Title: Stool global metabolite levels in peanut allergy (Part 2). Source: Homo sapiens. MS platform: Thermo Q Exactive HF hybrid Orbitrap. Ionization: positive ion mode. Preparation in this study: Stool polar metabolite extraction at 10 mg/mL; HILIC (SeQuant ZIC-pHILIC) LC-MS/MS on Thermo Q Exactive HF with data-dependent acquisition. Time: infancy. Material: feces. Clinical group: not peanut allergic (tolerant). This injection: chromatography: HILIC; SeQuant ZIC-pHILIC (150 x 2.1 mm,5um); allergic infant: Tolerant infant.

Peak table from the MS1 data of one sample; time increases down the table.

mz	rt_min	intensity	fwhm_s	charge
373.275	3.56	2.9e5	8	-
218.139	3.56	2.6e5	27	-
400.268	3.56	2.6e5	9	-
204.087	3.56	2.4e5	10	-
402.286	3.56	2.3e5	13	-
166.087	3.56	2.3e5	31	-
199.108	3.56	2.2e5	20	-
402.235	3.56	2.2e5	8	-
202.054	3.56	2.1e5	9	-
326.195	3.56	2.0e5	8	-
166.050	3.56	2.0e5	11	-
629.395	3.56	1.8e5	9	-
229.145	3.56	1.8e5	7	-
257.178	3.56	1.8e5	8	-
158.081	3.56	1.8e5	11	-
120.081	3.56	1.7e5	10	-
84.045	3.56	1.7e5	10	-
346.160	3.56	1.7e5	10	-
248.096	3.56	1.6e5	7	-
466.194	3.56	1.6e5	11	-
172.098	3.56	1.5e5	9	-
201.113	3.56	1.5e5	12	-
243.203	3.56	1.4e5	16	-
131.118	3.56	1.4e5	9	-
396.158	3.56	1.3e5	15	-
360.274	3.56	1.3e5	9	-
338.234	3.56	1.3e5	13	-
617.329	3.56	1.2e5	13	-
170.118	3.56	1.2e5	8	-
290.142	3.56	1.1e5	9	-
191.107	3.56	1.1e5	7	-
288.181	3.56	1.1e5	19	-
209.139	3.56	1.1e5	11	-
147.077	3.56	1.0e5	12	-
70.065	3.56	1.0e5	28	-
325.119	3.56	9.6e4	10	-
277.100	3.56	9.4e4	9	-
252.123	3.56	9.1e4	8	-
287.054	3.59	5.7e5	18	1
288.216	3.59	4.3e5	11	-
